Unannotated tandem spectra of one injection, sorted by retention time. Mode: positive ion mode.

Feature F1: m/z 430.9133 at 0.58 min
90.9677 (693);
158.9590 (999);
159.9622 (26);
226.9493 (477);
227.9522 (22)

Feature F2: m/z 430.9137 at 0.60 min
90.9676 (841);
158.9590 (999);
159.9629 (28);
164.9167 (25);
226.9488 (521);
363.0340 (92)

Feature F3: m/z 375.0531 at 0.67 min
138.9940 (38);
153.0107 (22);
162.9946 (29);
181.0069 (78);
199.0169 (70);
217.0289 (57);
241.0294 (323);
242.0346 (31);
259.0402 (599);
260.0445 (47);
269.0249 (111);
315.0308 (36);
329.0467 (48);
357.0415 (999);
358.0459 (108);
359.0472 (37);
375.0527 (773)

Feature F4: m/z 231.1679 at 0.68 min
84.0713 (740);
85.0563 (87);
86.0864 (103);
102.0836 (28);
107.0525 (29);
110.0879 (44);
114.0849 (34);
124.0818 (35);
126.0851 (161);
128.1006 (51);
130.0798 (639);
131.0815 (49);
142.0800 (131);
144.1329 (126);
154.0815 (61);
172.0913 (137);
189.1563 (65);
213.1552 (31);
229.1517 (90);
231.1681 (999)

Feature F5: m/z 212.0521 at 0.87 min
74.9995 (39);
94.0193 (417);
112.0314 (999);
113.0343 (49);
122.0169 (411);
140.0284 (582);
141.0279 (67);
212.0516 (104)

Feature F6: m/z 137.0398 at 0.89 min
82.0305 (114);
83.0146 (16);
91.0455 (37);
92.0159 (105);
94.0308 (162);
110.0268 (645);
111.0303 (48);
112.0321 (100);
119.0281 (797);
120.0127 (56);
120.0307 (70);
137.0398 (999)

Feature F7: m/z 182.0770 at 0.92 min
77.0288 (35);
91.0453 (999);
92.0486 (68);
95.0402 (372);
103.0460 (31);
105.0363 (27);
107.0412 (182);
109.0568 (27);
117.0490 (24);
118.0573 (72);
119.0420 (562);
120.0457 (32);
123.0373 (363);
136.0694 (469);
137.0726 (43);
147.0384 (59)

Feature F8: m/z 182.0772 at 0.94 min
77.0285 (52);
91.0451 (999);
92.0485 (63);
95.0404 (377);
103.0458 (44);
105.0359 (21);
107.0412 (218);
109.0565 (50);
117.0499 (21);
118.0579 (72);
119.0420 (515);
120.0457 (29);
123.0370 (354);
124.0409 (35);
136.0695 (499);
137.0729 (34);
147.0385 (53);
165.0495 (21)

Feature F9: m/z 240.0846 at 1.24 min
91.0455 (32);
94.0205 (451);
95.0240 (42);
112.0322 (999);
113.0344 (72);
122.0166 (514);
123.0385 (85);
136.0703 (127);
140.0282 (712);
165.0499 (118)

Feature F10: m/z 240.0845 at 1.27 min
94.0206 (319);
95.0421 (59);
110.0641 (48);
112.0322 (999);
122.0172 (531);
123.0370 (71);
136.0701 (139);
140.0286 (771);
141.0354 (42);
147.0383 (50);
165.0493 (84)

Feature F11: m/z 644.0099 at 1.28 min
86.0869 (76);
113.0156 (83);
128.1014 (58);
141.0125 (137);
159.0234 (59);
164.1021 (92);
201.0347 (48);
210.1099 (300);
211.1142 (83);
226.1039 (114);
244.1150 (461);
254.1045 (79);
262.1263 (274);
272.1126 (379);
290.1233 (999);
291.1250 (138);
308.1324 (205);
448.1461 (59);
466.1504 (62);
560.1624 (60);
578.1653 (93);
588.1616 (76);
596.1767 (80);
606.1680 (224);
624.1788 (142);
625.1721 (56);
642.1942 (145);
644.0075 (183)

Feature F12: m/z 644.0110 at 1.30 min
97.0202 (38);
113.0165 (93);
141.0133 (219);
159.0253 (112);
164.1016 (103);
208.0971 (39);
210.1095 (353);
226.1034 (144);
244.1152 (453);
245.1203 (121);
254.1002 (75);
262.1258 (275);
263.1316 (46);
272.1114 (363);
273.1189 (41);
290.1212 (999);
291.1267 (189);
308.1346 (147);
508.1699 (44);
578.1722 (131);
579.1761 (41);
588.1563 (40);
596.1756 (68);
606.1622 (186);
624.1773 (110);
625.1786 (54);
642.1895 (125);
644.0126 (115)

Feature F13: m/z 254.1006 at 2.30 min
94.0198 (593);
95.0250 (62);
112.0322 (999);
120.0728 (311);
122.0170 (568);
140.0288 (956);
165.8970 (50);
210.0728 (128)

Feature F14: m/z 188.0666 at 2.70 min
91.0456 (275);
115.0468 (316);
116.0528 (102);
117.0498 (130);
118.0576 (783);
119.0615 (123);
127.0304 (56);
140.0432 (49);
142.0600 (193);
143.0671 (999);
144.0743 (319);
146.0544 (358);
155.0543 (68)

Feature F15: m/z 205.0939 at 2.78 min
91.0456 (95);
115.0468 (179);
116.0527 (32);
117.0504 (118);
118.0578 (999);
119.0617 (61);
130.0583 (140);
131.0648 (27);
132.0742 (320);
133.0774 (23);
142.0597 (189);
143.0668 (466);
144.0748 (364);
145.0776 (35);
146.0546 (717);
147.0576 (59);
159.0866 (120);
170.0549 (171);
188.0664 (93)

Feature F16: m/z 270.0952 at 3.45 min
110.0660 (55);
155.0265 (57);
156.0234 (470);
157.0306 (45);
168.0243 (239);
182.0392 (144);
183.0422 (48);
209.0633 (41);
224.0886 (999);
225.0915 (51);
270.0942 (268)

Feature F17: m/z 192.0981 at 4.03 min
106.0561 (70);
107.0425 (78);
107.0677 (36);
108.0730 (238);
122.0533 (138);
134.0542 (320);
135.0380 (65);
149.0754 (60);
150.0864 (476);
151.0878 (46);
164.0681 (48);
174.0848 (72);
181.0696 (189);
182.0766 (37);
192.0982 (999)

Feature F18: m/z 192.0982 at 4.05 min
106.0559 (107);
107.0431 (122);
107.0630 (60);
108.0732 (167);
121.0814 (56);
122.0533 (109);
132.0750 (60);
134.0542 (524);
135.0369 (68);
135.0562 (55);
149.0752 (123);
150.0854 (492);
151.0914 (75);
164.0665 (82);
174.0856 (108);
181.0677 (109);
192.0981 (999)

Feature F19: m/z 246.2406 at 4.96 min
88.0654 (158);
102.0819 (47);
106.0784 (87);
184.1983 (26);
202.2133 (36);
228.2312 (195);
246.2403 (999)

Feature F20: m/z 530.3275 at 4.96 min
135.1105 (41);
138.0161 (143);
147.1126 (27);
149.1279 (53);
156.0274 (999);
157.0301 (55);
158.0238 (52);
161.1277 (81);
163.1093 (32);
175.1434 (71);
177.1243 (25);
187.1444 (26);
201.1607 (122);
203.1377 (31);
215.1754 (79);
225.1617 (30);
238.0734 (79);
321.2557 (89);
332.1508 (44);
339.2677 (252);
340.2703 (62);
412.2193 (29);
476.2821 (28);
494.2926 (490);
495.2967 (191);
496.2923 (66);
512.3255 (79);
530.3325 (280)

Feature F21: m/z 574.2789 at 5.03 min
104.0981 (11);
184.0694 (35);
536.3569 (8);
560.3367 (18);
574.2789 (999)

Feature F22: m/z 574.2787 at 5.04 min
104.0988 (34);
184.0694 (100);
275.2347 (7);
303.2357 (10);
536.3615 (16);
554.3638 (9);
556.2695 (6);
560.3337 (37);
561.3383 (6);
572.2633 (8);
574.2780 (999)

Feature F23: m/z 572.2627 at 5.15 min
184.0685 (6);
536.2393 (5);
536.3555 (9);
554.2499 (5);
554.3698 (6);
572.2631 (999)

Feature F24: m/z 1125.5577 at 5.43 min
552.2917 (35);
574.2788 (614);
575.2851 (185);
576.2792 (37);
1125.5652 (999)

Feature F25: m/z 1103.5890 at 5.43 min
534.2859 (23);
552.2966 (28);
556.2698 (37);
574.2781 (999);
575.2833 (260);
576.2831 (108);
577.2830 (35);
1085.5712 (28);
1103.5901 (59)

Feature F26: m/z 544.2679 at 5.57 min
443.3180 (27);
444.3164 (20);
461.3232 (78);
462.3272 (28);
544.2681 (999)

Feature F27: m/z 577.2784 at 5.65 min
104.1001 (6);
142.9335 (84);
184.0692 (24);
399.3242 (6);
457.3319 (6);
574.2836 (7);
575.2658 (9);
577.2781 (999)

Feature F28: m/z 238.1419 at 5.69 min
94.0564 (29);
109.0565 (111);
119.0794 (42);
121.0839 (24);
136.1063 (230);
137.0901 (49);
148.0701 (158);
149.0757 (57);
150.1223 (46);
178.1184 (999);
179.1213 (107);
238.1398 (98)

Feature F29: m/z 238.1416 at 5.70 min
109.0573 (77);
119.0783 (46);
121.0822 (26);
135.0977 (23);
136.1062 (171);
137.0918 (24);
137.1105 (23);
148.0697 (109);
150.1230 (40);
178.1179 (999);
179.1220 (112);
238.1403 (67)

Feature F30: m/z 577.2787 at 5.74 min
142.9335 (107);
184.0725 (13);
199.0152 (11);
401.2975 (10);
457.3273 (17);
458.3254 (17);
560.3341 (11);
575.2553 (11);
577.2778 (999)

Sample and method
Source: Kyphosus vaigiensis
Acquired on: maXis
Preparation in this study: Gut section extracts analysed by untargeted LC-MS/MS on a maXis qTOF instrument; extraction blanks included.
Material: gut (foregut or midgut)
Setting: farmed
Treatment: Sargassum diet
Study: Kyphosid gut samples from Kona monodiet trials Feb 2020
